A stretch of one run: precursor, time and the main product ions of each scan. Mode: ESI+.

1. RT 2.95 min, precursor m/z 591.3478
mz_values = np.array([87.047, 89.058, 131.071, 133.085, 133.128, 175.097, 177.076, 177.111, 178.115, 219.122, 221.136, 239.147, 240.153, 263.145, 265.165, 283.172, 309.193, 327.197, 338.286, 345.320, 353.209, 354.218, 355.231, 371.223, 389.847, 397.234, 436.971, 476.696, 485.292, 495.866, 503.307, 504.309, 523.543, 523.909, 547.332, 573.365])
intensity_values = np.array([8, 48, 13, 100, 3, 5, 4, 61, 8, 5, 17, 7, 4, 6, 14, 10, 4, 16, 3, 4, 14, 5, 5, 8, 3, 7, 4, 4, 10, 4, 14, 5, 4, 4, 5, 4])

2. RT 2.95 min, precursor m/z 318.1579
mz_values = np.array([89.060, 90.066, 133.082, 149.035, 149.061, 176.060, 183.110, 188.101, 190.044, 195.064, 232.971, 256.071, 259.119, 263.104, 269.919, 275.120, 283.180, 286.165, 294.144, 295.138, 300.918, 301.072, 308.669, 308.898, 316.158, 318.161])
intensity_values = np.array([2, 3, 1, 2, 2, 2, 2, 1, 2, 2, 2, 1, 1, 2, 2, 2, 2, 2, 7, 2, 1, 1, 2, 2, 5, 100])

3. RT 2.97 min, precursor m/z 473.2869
mz_values = np.array([89.059, 103.075, 117.088, 133.092, 147.100, 177.113, 191.127, 205.137, 235.159, 242.129, 243.766, 265.163, 301.123, 307.027, 318.986, 337.170, 344.799, 385.248, 394.992, 415.702, 419.038, 422.343, 428.895, 429.075, 431.293, 434.444, 435.296, 446.846, 447.862, 457.257, 457.300, 470.803, 473.290])
intensity_values = np.array([36, 68, 19, 20, 33, 56, 30, 14, 7, 21, 4, 13, 16, 27, 12, 11, 3, 24, 8, 7, 16, 14, 17, 11, 5, 8, 10, 23, 16, 10, 19, 13, 100])

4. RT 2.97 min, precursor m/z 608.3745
mz_values = np.array([89.059, 133.086, 177.105, 191.085, 213.126, 252.975, 303.123, 315.048, 354.136, 372.071, 386.992, 416.902, 424.427, 430.446, 457.196, 461.062, 493.127, 502.756, 519.168, 522.810, 526.773, 530.803, 553.252, 587.840, 591.354, 591.528, 592.356, 596.936, 598.665, 602.840, 605.331, 606.468])
intensity_values = np.array([20, 84, 30, 28, 31, 34, 18, 27, 31, 10, 40, 18, 20, 24, 18, 39, 27, 26, 15, 20, 24, 33, 22, 23, 100, 34, 73, 31, 7, 13, 19, 15])

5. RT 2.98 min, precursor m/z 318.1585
mz_values = np.array([121.105, 146.994, 196.910, 229.140, 230.141, 236.858, 239.930, 252.913, 259.145, 272.894, 274.037, 290.905, 295.228, 296.940, 301.136, 303.104, 318.157])
intensity_values = np.array([23, 15, 31, 100, 11, 19, 20, 24, 15, 22, 16, 29, 20, 9, 13, 17, 25])

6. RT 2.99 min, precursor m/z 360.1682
mz_values = np.array([89.059, 91.052, 134.085, 137.059, 151.103, 207.164, 235.054, 248.046, 252.127, 254.871, 276.086, 279.045, 279.876, 288.146, 309.197, 310.920, 313.198, 319.057, 319.099, 325.920, 331.167, 331.224, 338.858, 343.997, 353.156, 356.929, 357.665, 358.158])
intensity_values = np.array([35, 16, 19, 40, 19, 24, 26, 26, 35, 34, 25, 40, 27, 41, 47, 33, 25, 29, 39, 32, 25, 28, 23, 21, 27, 23, 100, 69])

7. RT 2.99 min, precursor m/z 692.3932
mz_values = np.array([87.045, 99.041, 129.060, 133.084, 134.085, 155.064, 177.108, 199.093, 217.107, 283.174, 285.183, 319.102, 349.089, 349.187, 364.862, 379.940, 393.201, 393.229, 446.859, 460.848, 486.888, 531.880, 538.802, 561.174, 582.737, 632.349, 636.232, 675.286, 675.378, 675.445, 675.488, 676.391, 677.378, 678.384, 686.894, 689.002])
intensity_values = np.array([16, 24, 10, 51, 11, 10, 8, 17, 6, 9, 12, 9, 8, 7, 9, 10, 7, 5, 21, 7, 9, 12, 9, 8, 10, 5, 6, 7, 100, 9, 9, 50, 9, 12, 4, 6])

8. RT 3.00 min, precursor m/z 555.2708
mz_values = np.array([181.050, 219.089, 235.062, 278.140, 300.905, 301.050, 301.093, 322.797, 343.108, 354.205, 357.192, 371.104, 392.850, 427.333, 431.132, 451.245, 473.458, 506.726, 527.140, 538.339, 552.309, 553.322, 555.278])
intensity_values = np.array([13, 4, 4, 5, 5, 6, 2, 5, 8, 3, 2, 3, 4, 2, 4, 2, 8, 1, 4, 3, 4, 4, 100])

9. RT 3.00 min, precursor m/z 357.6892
mz_values = np.array([111.118, 123.112, 161.060, 167.090, 173.076, 203.909, 216.118, 227.106, 232.095, 238.094, 251.084, 256.121, 256.879, 260.103, 261.106, 261.133, 263.115, 275.854, 296.907, 302.891, 310.922, 315.067, 322.101, 324.229, 335.160, 337.147, 338.185, 338.908, 338.984, 340.903, 349.183, 349.690, 350.180, 352.672])
intensity_values = np.array([28, 41, 31, 33, 39, 33, 59, 37, 38, 35, 28, 37, 25, 51, 26, 18, 17, 24, 37, 20, 18, 28, 24, 39, 100, 25, 24, 28, 28, 26, 70, 42, 21, 17])

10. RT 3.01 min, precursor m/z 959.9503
mz_values = np.array([319.103, 323.183, 359.189, 466.797, 481.981, 529.266, 609.175, 609.714, 661.688, 677.982, 691.353, 710.664, 730.722, 737.658, 742.758, 757.341, 790.645, 832.639, 839.698, 957.551, 957.961, 958.010])
intensity_values = np.array([74, 60, 49, 65, 66, 32, 34, 62, 74, 45, 48, 46, 47, 73, 58, 73, 25, 65, 25, 18, 100, 84])

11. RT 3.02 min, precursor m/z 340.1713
mz_values = np.array([89.058, 102.092, 111.041, 133.086, 166.088, 177.115, 178.109, 185.073, 188.096, 193.065, 210.120, 217.062, 232.122, 234.070, 284.174, 284.975, 286.131, 295.194, 299.172, 299.907, 307.137, 315.658, 320.909, 329.164, 329.695, 331.398, 337.018, 337.678, 338.172, 338.669, 340.175])
intensity_values = np.array([3, 1, 1, 2, 3, 2, 1, 1, 2, 1, 2, 1, 1, 2, 1, 1, 1, 1, 1, 1, 1, 1, 1, 1, 2, 1, 1, 1, 4, 3, 100])

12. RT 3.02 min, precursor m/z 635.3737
mz_values = np.array([87.042, 89.062, 131.067, 133.085, 134.092, 135.086, 175.097, 177.109, 219.122, 221.142, 239.145, 263.149, 265.162, 284.210, 309.185, 327.196, 334.865, 346.867, 353.212, 354.227, 365.847, 369.113, 397.243, 415.237, 437.248, 459.288, 481.278, 503.307, 517.052, 521.469, 547.345, 566.777, 588.124, 590.562, 591.353, 592.362])
intensity_values = np.array([12, 35, 32, 100, 11, 10, 12, 73, 19, 25, 17, 9, 23, 9, 11, 11, 12, 9, 17, 10, 12, 9, 21, 11, 13, 16, 8, 11, 9, 10, 12, 12, 10, 11, 10, 8])

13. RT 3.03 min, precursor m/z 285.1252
mz_values = np.array([160.128, 205.102, 212.913, 237.757, 239.147, 262.919, 263.079, 265.082, 266.947, 276.842, 285.129])
intensity_values = np.array([10, 11, 13, 3, 6, 13, 10, 6, 5, 8, 100])

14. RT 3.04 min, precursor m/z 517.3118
mz_values = np.array([89.060, 103.074, 104.080, 107.074, 133.085, 147.101, 148.105, 175.100, 177.112, 178.115, 191.125, 192.132, 221.141, 222.138, 235.151, 239.140, 239.163, 265.164, 283.173, 299.187, 302.873, 307.176, 309.189, 314.855, 327.206, 328.197, 342.809, 374.792, 397.240, 429.277, 474.309, 498.500, 507.183, 510.174, 510.514, 517.317])
intensity_values = np.array([53, 55, 5, 6, 74, 65, 10, 8, 67, 8, 13, 5, 6, 6, 12, 6, 5, 11, 21, 5, 5, 5, 19, 5, 5, 4, 7, 7, 6, 5, 7, 5, 6, 6, 7, 100])

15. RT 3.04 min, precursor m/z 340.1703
mz_values = np.array([123.121, 133.091, 161.077, 181.084, 193.057, 193.195, 222.860, 229.078, 234.926, 247.865, 252.096, 274.892, 281.165, 281.919, 282.260, 287.031, 297.095, 316.888, 319.181, 329.887, 338.108, 340.175])
intensity_values = np.array([32, 38, 6, 26, 22, 27, 15, 17, 29, 10, 20, 27, 13, 19, 4, 22, 18, 22, 27, 21, 25, 100])

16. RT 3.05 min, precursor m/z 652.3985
mz_values = np.array([133.086, 151.043, 177.112, 195.139, 244.091, 298.972, 401.290, 432.033, 449.820, 471.940, 484.986, 505.885, 517.037, 551.311, 553.326, 597.247, 613.409, 616.680, 633.200, 635.385, 636.411, 649.252, 652.408])
intensity_values = np.array([27, 20, 22, 14, 9, 24, 18, 13, 18, 11, 4, 12, 17, 17, 19, 10, 7, 13, 13, 49, 11, 13, 100])

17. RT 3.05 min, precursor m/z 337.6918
mz_values = np.array([87.041, 89.057, 89.076, 141.093, 168.202, 180.094, 185.131, 197.116, 239.919, 251.824, 279.879, 290.981, 294.915, 310.912, 315.128, 316.990])
intensity_values = np.array([42, 89, 100, 56, 20, 81, 86, 17, 68, 16, 64, 70, 50, 50, 59, 41])

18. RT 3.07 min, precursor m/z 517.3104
mz_values = np.array([89.059, 103.073, 104.076, 133.086, 147.099, 177.111, 191.120, 204.082, 219.115, 221.140, 234.923, 277.881, 282.153, 286.822, 297.191, 309.185, 322.186, 327.205, 341.209, 348.333, 353.835, 380.206, 388.898, 399.913, 400.260, 404.481, 425.875, 433.936, 457.351, 463.949, 480.484, 481.190, 497.179, 498.490, 507.487, 515.249])
intensity_values = np.array([61, 56, 26, 99, 100, 23, 10, 34, 21, 19, 38, 17, 41, 15, 15, 38, 12, 19, 25, 28, 12, 27, 26, 11, 18, 42, 44, 15, 19, 32, 25, 24, 20, 49, 65, 27])

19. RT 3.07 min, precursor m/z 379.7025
mz_values = np.array([89.058, 116.991, 152.084, 158.998, 161.997, 167.076, 211.161, 240.150, 241.920, 248.142, 260.124, 266.850, 280.100, 308.912, 310.089, 312.834, 319.098, 330.333, 335.161, 340.207, 343.360, 348.419, 351.205, 354.868, 354.917, 359.965, 360.248, 362.191, 363.391, 371.198, 377.322, 379.702])
intensity_values = np.array([91, 47, 47, 25, 44, 43, 70, 35, 47, 51, 41, 34, 36, 33, 56, 54, 100, 43, 53, 56, 41, 48, 25, 34, 30, 59, 41, 46, 49, 54, 26, 58])

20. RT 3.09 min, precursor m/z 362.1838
mz_values = np.array([89.060, 106.017, 133.083, 177.113, 178.119, 210.121, 221.133, 239.155, 251.093, 252.080, 261.133, 277.090, 279.918, 283.174, 296.113, 329.892, 336.412, 338.169, 350.017, 351.195, 351.703, 352.197, 356.933, 359.684, 360.181])
intensity_values = np.array([100, 10, 70, 21, 21, 11, 13, 13, 12, 13, 19, 13, 13, 17, 10, 10, 12, 13, 13, 35, 22, 26, 10, 46, 85])

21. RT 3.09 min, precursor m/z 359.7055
mz_values = np.array([89.060, 133.084, 144.073, 153.082, 166.088, 175.095, 177.110, 183.080, 188.099, 189.035, 196.086, 210.117, 215.058, 219.072, 221.132, 233.071, 245.072, 249.117, 251.080, 262.125, 270.114, 283.170, 284.139, 298.160, 299.899, 300.888, 303.105, 303.137, 315.162, 321.127, 327.180, 337.169, 347.167, 351.197])
intensity_values = np.array([70, 100, 38, 21, 36, 15, 57, 28, 17, 32, 31, 52, 18, 16, 18, 67, 17, 16, 16, 58, 17, 37, 23, 15, 15, 20, 17, 15, 18, 31, 16, 56, 17, 41])

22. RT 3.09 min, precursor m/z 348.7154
mz_values = np.array([89.060, 90.063, 111.039, 117.090, 131.084, 133.086, 146.090, 153.084, 175.085, 177.108, 179.117, 181.052, 202.111, 221.137, 239.147, 245.071, 245.865, 252.172, 265.098, 265.159, 283.173, 297.188, 304.121, 308.018, 310.193, 311.016, 311.187, 316.116, 320.956, 321.908, 325.073, 327.213, 337.051, 340.205, 340.229])
intensity_values = np.array([57, 7, 7, 7, 9, 100, 12, 12, 5, 30, 8, 17, 8, 8, 12, 7, 9, 9, 6, 6, 12, 9, 10, 6, 9, 6, 9, 12, 7, 9, 7, 8, 5, 8, 9])

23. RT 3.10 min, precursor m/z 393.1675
mz_values = np.array([111.046, 146.022, 167.035, 173.981, 189.041, 199.043, 199.093, 223.952, 234.077, 238.137, 238.931, 250.965, 251.085, 258.855, 269.908, 272.770, 277.099, 303.099, 304.134, 309.157, 319.861, 333.160, 349.106, 359.174, 359.265, 369.876, 370.173, 370.670, 370.699, 371.177, 373.866, 374.899, 375.186, 383.930, 391.196])
intensity_values = np.array([19, 15, 12, 11, 10, 9, 9, 12, 11, 19, 12, 9, 11, 10, 20, 9, 22, 13, 13, 12, 11, 9, 12, 15, 18, 10, 100, 23, 17, 35, 13, 9, 12, 16, 11])

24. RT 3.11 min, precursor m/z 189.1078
mz_values = np.array([97.101, 107.081, 117.070, 125.095, 131.064, 143.992, 145.953, 153.096, 170.964, 170.985, 171.101, 185.021, 189.111])
intensity_values = np.array([11, 2, 3, 10, 2, 2, 2, 2, 2, 3, 2, 2, 100])

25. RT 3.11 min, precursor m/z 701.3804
mz_values = np.array([297.111, 317.115, 321.922, 347.098, 357.174, 357.809, 413.016, 446.855, 487.013, 513.244, 529.928, 536.804, 541.849, 553.461, 555.705, 555.954, 556.181, 573.023, 640.743, 641.277, 653.182, 655.070, 664.859, 667.942, 678.874, 683.025, 698.358])
intensity_values = np.array([100, 99, 62, 60, 52, 70, 68, 47, 41, 18, 74, 68, 42, 32, 14, 65, 14, 37, 46, 35, 66, 61, 70, 60, 31, 58, 70])

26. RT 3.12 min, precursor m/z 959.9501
mz_values = np.array([315.193, 462.994, 626.643, 712.238, 725.207, 727.210, 732.270, 798.808, 851.654, 866.268, 921.985, 924.054, 943.717, 959.959])
intensity_values = np.array([7, 7, 7, 3, 8, 6, 17, 9, 17, 15, 2, 14, 10, 100])

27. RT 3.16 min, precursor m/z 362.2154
mz_values = np.array([89.061, 89.082, 131.075, 133.086, 134.093, 152.099, 164.101, 177.111, 178.106, 195.117, 199.126, 201.129, 212.130, 214.055, 221.134, 223.205, 239.142, 250.961, 269.265, 283.190, 293.009, 300.211, 309.184, 310.837, 311.080, 321.888, 327.195, 338.154, 344.395, 347.235, 356.910])
intensity_values = np.array([63, 3, 23, 100, 12, 8, 12, 66, 10, 5, 19, 7, 14, 15, 8, 11, 24, 21, 9, 36, 9, 8, 11, 10, 12, 13, 9, 11, 14, 12, 16])

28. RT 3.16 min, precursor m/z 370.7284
mz_values = np.array([89.059, 131.069, 133.085, 144.078, 147.065, 155.098, 177.111, 178.057, 197.056, 221.138, 225.057, 232.126, 245.115, 267.164, 272.185, 272.880, 283.174, 283.209, 292.953, 309.180, 311.194, 319.922, 321.907, 324.882, 327.200, 332.887, 334.042, 347.172, 353.098, 353.223, 362.219, 363.216, 366.881, 368.242, 369.209])
intensity_values = np.array([100, 11, 90, 13, 11, 18, 37, 10, 14, 51, 9, 18, 11, 12, 11, 11, 20, 14, 8, 10, 13, 12, 13, 15, 12, 12, 9, 8, 10, 11, 14, 23, 10, 8, 14])

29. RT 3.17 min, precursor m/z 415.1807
mz_values = np.array([89.060, 99.047, 111.047, 133.088, 137.058, 164.075, 175.100, 177.111, 233.072, 243.903, 246.041, 252.124, 263.150, 264.846, 266.945, 274.141, 276.340, 298.217, 302.865, 305.157, 309.149, 318.659, 336.887, 339.393, 348.674, 375.196, 375.894, 377.363, 381.701, 384.197, 391.195, 392.185, 392.686, 394.184, 398.825, 412.490])
intensity_values = np.array([99, 30, 29, 27, 18, 19, 23, 55, 21, 18, 16, 22, 17, 19, 16, 20, 20, 18, 21, 18, 22, 20, 17, 21, 30, 43, 18, 18, 22, 16, 20, 100, 51, 27, 21, 28])

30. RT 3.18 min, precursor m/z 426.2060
mz_values = np.array([89.060, 109.064, 129.051, 133.088, 133.110, 134.088, 184.133, 186.085, 202.109, 220.935, 230.109, 233.090, 252.129, 283.191, 306.178, 313.841, 318.676, 320.691, 335.046, 340.900, 352.865, 358.719, 372.855, 378.874, 392.195, 403.160, 407.253, 408.905, 415.731, 423.205, 423.697, 423.722, 423.805, 424.213, 424.697])
intensity_values = np.array([45, 58, 49, 78, 47, 63, 51, 61, 64, 44, 64, 50, 100, 41, 50, 54, 66, 52, 68, 80, 60, 54, 47, 50, 41, 43, 62, 65, 96, 61, 57, 97, 39, 53, 54])

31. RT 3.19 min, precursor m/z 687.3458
mz_values = np.array([123.046, 139.048, 199.062, 231.081, 330.144, 342.970, 351.098, 371.958, 380.159, 392.162, 404.809, 426.267, 435.166, 448.746, 450.800, 466.813, 486.329, 513.806, 541.886, 545.832, 565.197, 570.147, 576.284, 589.358, 602.465, 612.029, 614.710, 616.415, 643.341, 645.344, 655.176, 669.342, 670.420, 671.360, 676.400, 684.432])
intensity_values = np.array([73, 77, 37, 51, 40, 60, 98, 72, 15, 52, 38, 72, 41, 37, 52, 38, 38, 53, 59, 56, 38, 42, 51, 56, 84, 73, 26, 25, 100, 67, 49, 40, 66, 45, 32, 29])

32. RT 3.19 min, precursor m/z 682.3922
mz_values = np.array([173.075, 191.077, 215.060, 274.065, 286.071, 449.893, 459.123, 492.256, 510.078, 515.294, 527.372, 548.892, 567.185, 586.744, 587.316, 588.319, 596.798, 606.740, 607.787, 629.346, 630.358, 631.354, 637.189, 648.829, 653.177, 666.630, 672.085, 673.940, 675.368, 678.962, 680.846])
intensity_values = np.array([21, 50, 38, 29, 35, 43, 30, 16, 65, 36, 8, 11, 39, 44, 31, 17, 16, 22, 50, 100, 48, 25, 12, 14, 19, 46, 37, 7, 15, 23, 7])

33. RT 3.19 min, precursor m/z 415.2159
mz_values = np.array([111.041, 133.086, 180.992, 193.060, 213.019, 219.077, 220.076, 221.133, 234.157, 239.151, 266.847, 285.183, 292.898, 297.901, 302.087, 307.135, 315.835, 329.888, 332.184, 336.875, 340.175, 348.155, 350.881, 351.158, 352.892, 365.185, 368.875, 375.102, 377.184, 377.858, 379.903, 396.853, 398.863, 404.839, 406.210, 412.890])
intensity_values = np.array([100, 52, 46, 59, 56, 44, 31, 75, 46, 43, 30, 48, 36, 60, 52, 59, 38, 52, 54, 44, 77, 39, 50, 35, 52, 73, 61, 35, 46, 43, 71, 56, 43, 64, 73, 34])

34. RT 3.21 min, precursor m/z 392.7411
mz_values = np.array([87.046, 89.060, 102.071, 131.084, 133.084, 134.090, 144.082, 155.103, 166.087, 175.090, 176.102, 177.111, 178.114, 188.103, 199.125, 203.110, 215.089, 221.136, 232.123, 239.143, 241.126, 243.151, 265.156, 277.057, 283.176, 284.183, 305.151, 327.201, 345.156, 371.244, 374.090, 376.846, 384.236, 384.730, 390.885])
intensity_values = np.array([5, 68, 5, 5, 100, 5, 6, 6, 11, 7, 7, 76, 6, 21, 17, 5, 5, 36, 6, 12, 5, 7, 15, 5, 19, 5, 5, 32, 5, 8, 5, 5, 18, 10, 6])

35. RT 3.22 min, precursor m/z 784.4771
mz_values = np.array([87.040, 133.086, 134.088, 177.111, 178.112, 221.140, 263.137, 267.193, 283.180, 305.152, 305.359, 305.952, 371.234, 441.277, 459.281, 464.482, 468.839, 543.823, 566.760, 617.082, 621.775, 677.826, 685.743, 689.350, 690.852, 718.250, 728.684, 762.720, 767.462, 767.560, 767.727, 768.489, 769.477, 774.524, 779.039, 781.406])
intensity_values = np.array([17, 100, 21, 62, 61, 25, 32, 33, 40, 17, 45, 16, 17, 30, 43, 29, 32, 44, 17, 27, 20, 18, 25, 29, 18, 25, 17, 16, 70, 17, 24, 62, 48, 31, 14, 24])

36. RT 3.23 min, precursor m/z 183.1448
mz_values = np.array([100.076, 108.955, 117.951, 133.978, 141.961, 156.138, 157.142, 157.161, 159.966, 166.986, 167.106])
intensity_values = np.array([22, 4, 3, 5, 6, 100, 11, 6, 11, 5, 3])

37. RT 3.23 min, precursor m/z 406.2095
mz_values = np.array([89.063, 89.072, 99.991, 113.059, 133.087, 164.102, 168.106, 177.111, 178.111, 195.055, 200.129, 221.136, 223.924, 233.126, 235.156, 251.139, 265.156, 274.896, 283.167, 286.138, 301.878, 316.840, 327.169, 332.199, 332.868, 334.863, 343.092, 359.257, 360.369, 369.165, 371.132, 374.894, 397.964, 403.707])
intensity_values = np.array([21, 25, 21, 13, 100, 26, 20, 44, 22, 16, 16, 16, 24, 22, 11, 22, 13, 11, 14, 12, 14, 14, 17, 11, 18, 24, 14, 12, 13, 14, 16, 15, 19, 27])

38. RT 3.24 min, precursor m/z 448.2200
mz_values = np.array([89.057, 175.097, 177.111, 195.057, 242.146, 262.138, 274.142, 283.170, 293.806, 332.864, 345.322, 346.890, 354.683, 359.087, 361.184, 371.114, 378.785, 385.309, 388.821, 389.351, 391.359, 393.195, 403.200, 403.238, 405.861, 416.746, 417.763, 425.817, 428.235, 430.848, 432.320, 437.171])
intensity_values = np.array([45, 32, 37, 35, 54, 55, 43, 45, 38, 21, 46, 48, 28, 40, 30, 21, 38, 38, 32, 65, 39, 31, 54, 43, 24, 34, 46, 78, 100, 28, 20, 25])

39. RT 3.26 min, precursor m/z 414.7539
mz_values = np.array([87.042, 89.060, 89.083, 90.062, 91.075, 117.088, 124.082, 133.086, 144.075, 155.101, 166.090, 175.096, 177.112, 178.115, 188.103, 195.116, 199.124, 210.113, 221.137, 232.129, 239.151, 243.150, 254.144, 261.138, 265.160, 283.176, 309.189, 327.201, 353.210, 362.222, 406.247, 406.754])
intensity_values = np.array([4, 63, 3, 4, 3, 3, 4, 100, 8, 5, 4, 8, 64, 3, 27, 4, 10, 11, 23, 11, 7, 11, 3, 3, 5, 13, 3, 8, 7, 3, 17, 4])

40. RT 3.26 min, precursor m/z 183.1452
mz_values = np.array([83.046, 86.065, 100.075, 103.014, 113.963, 115.969, 149.979, 154.959, 156.137, 157.137, 158.111, 159.968, 160.971, 161.016, 179.114, 183.149])
intensity_values = np.array([4, 6, 12, 4, 7, 6, 6, 6, 59, 13, 4, 8, 5, 3, 6, 100])

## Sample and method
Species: Homo sapiens
Instrument: maXis
Preparation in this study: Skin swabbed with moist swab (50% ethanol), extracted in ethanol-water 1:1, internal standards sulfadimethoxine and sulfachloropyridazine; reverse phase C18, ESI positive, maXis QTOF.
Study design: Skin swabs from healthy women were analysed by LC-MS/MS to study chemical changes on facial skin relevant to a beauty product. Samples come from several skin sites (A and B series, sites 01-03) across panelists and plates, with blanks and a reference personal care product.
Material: facial skin swab
Extract: ethanol-water 1:1
Clinical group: healthy
Method: C18 reverse phase, ESI positive, maXis
Data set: Shiseido skin samples
Repository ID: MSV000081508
